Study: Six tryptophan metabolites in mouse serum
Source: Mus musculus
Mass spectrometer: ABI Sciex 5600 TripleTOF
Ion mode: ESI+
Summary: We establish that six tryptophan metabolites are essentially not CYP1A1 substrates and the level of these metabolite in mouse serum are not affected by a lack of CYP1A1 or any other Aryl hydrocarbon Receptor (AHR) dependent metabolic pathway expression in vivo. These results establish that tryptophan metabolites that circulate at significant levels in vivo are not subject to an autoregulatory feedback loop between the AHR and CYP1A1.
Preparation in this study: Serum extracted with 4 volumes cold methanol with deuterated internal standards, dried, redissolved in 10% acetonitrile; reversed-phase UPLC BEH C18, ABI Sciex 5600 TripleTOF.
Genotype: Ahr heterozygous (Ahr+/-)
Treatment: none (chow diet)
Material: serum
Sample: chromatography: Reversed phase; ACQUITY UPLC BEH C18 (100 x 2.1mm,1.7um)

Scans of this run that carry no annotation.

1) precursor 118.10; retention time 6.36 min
  55.9334 (20)
  56.9422 (3)
  58.0647 (100)
  59.0737 (31)
  59.9295 (3)
  71.9292 (17)
  72.9363 (51)
  89.9390 (8)

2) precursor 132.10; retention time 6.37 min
  51.0222 (6)
  55.9325 (35)
  56.9350 (11)
  62.9284 (31)
  71.9277 (41)
  72.9346 (62)
  73.9378 (39)
  77.0363 (12)
  86.0958 (11)
  89.9395 (12)
  90.9015 (100)
  90.9434 (19)
  103.0532 (15)
  103.9522 (24)
  113.9531 (12)
  115.0576 (9)
  117.0565 (17)
  130.0660 (44)
  130.0737 (7)

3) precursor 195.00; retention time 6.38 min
  77.0439 (33)
  121.0614 (21)
  136.0480 (22)
  152.0543 (12)
  163.0732 (18)
  177.0908 (100)

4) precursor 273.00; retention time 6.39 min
  55.0575 (3)
  71.0490 (11)
  72.9383 (8)
  120.9694 (49)
  124.9966 (5)
  127.9524 (15)
  141.0062 (5)
  152.9985 (39)
  171.0050 (26)
  185.0720 (37)
  196.9917 (73)
  214.9995 (100)
  226.8737 (7)
  229.0198 (7)

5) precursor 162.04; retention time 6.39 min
  70.0663 (5)
  72.9382 (3)
  73.0276 (100)
  116.0726 (33)
  134.0673 (12)
  144.0596 (18)

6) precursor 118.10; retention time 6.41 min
  55.9327 (11)
  56.9420 (7)
  58.0654 (100)
  59.0733 (32)
  71.9297 (30)
  72.9362 (56)
  89.9389 (17)
  91.0517 (15)

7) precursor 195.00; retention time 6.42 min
  93.0710 (41)
  105.0755 (44)
  121.1024 (71)
  131.0847 (25)
  135.0429 (75)
  135.0782 (100)

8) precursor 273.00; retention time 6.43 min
  100.9659 (3)
  113.9748 (3)
  120.9737 (40)
  125.0055 (4)
  125.0154 (3)
  128.9978 (5)
  142.9875 (4)
  148.9787 (24)
  150.9847 (6)
  152.9983 (24)
  168.9928 (14)
  170.0058 (13)
  171.0090 (22)
  176.9788 (14)
  185.9879 (7)
  196.9893 (100)
  211.0478 (9)
  214.9971 (60)
  225.0016 (11)
  227.0446 (3)
  233.0078 (10)
  255.0252 (10)

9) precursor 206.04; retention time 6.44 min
  77.0377 (4)
  78.0430 (7)
  80.0561 (4)
  92.0591 (4)
  103.0528 (8)
  104.0577 (9)
  106.0735 (9)
  108.0503 (9)
  116.0567 (5)
  117.0564 (15)
  118.0603 (20)
  119.0678 (18)
  120.0751 (15)
  121.0839 (5)
  130.0651 (12)
  131.0676 (39)
  132.0500 (6)
  132.0794 (27)
  133.0828 (100)
  160.0947 (33)
  179.0901 (19)
  189.0689 (4)

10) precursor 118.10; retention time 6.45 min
  55.9337 (16)
  57.9013 (3)
  58.0644 (100)
  59.0725 (21)
  71.9280 (12)
  72.9358 (40)
  89.9418 (15)
  91.0523 (7)

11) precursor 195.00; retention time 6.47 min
  55.0165 (7)
  77.0362 (17)
  91.0569 (18)
  105.0673 (10)
  121.0244 (11)
  121.0679 (32)
  135.0426 (11)
  135.0779 (22)
  136.0504 (56)
  149.0951 (100)
  163.0731 (86)

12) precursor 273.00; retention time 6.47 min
  78.0172 (30)
  120.8832 (28)
  120.9726 (83)
  153.0001 (47)
  153.0170 (21)
  171.0111 (22)
  175.1448 (44)
  176.0295 (44)
  196.9896 (100)
  205.0785 (24)
  214.9913 (92)
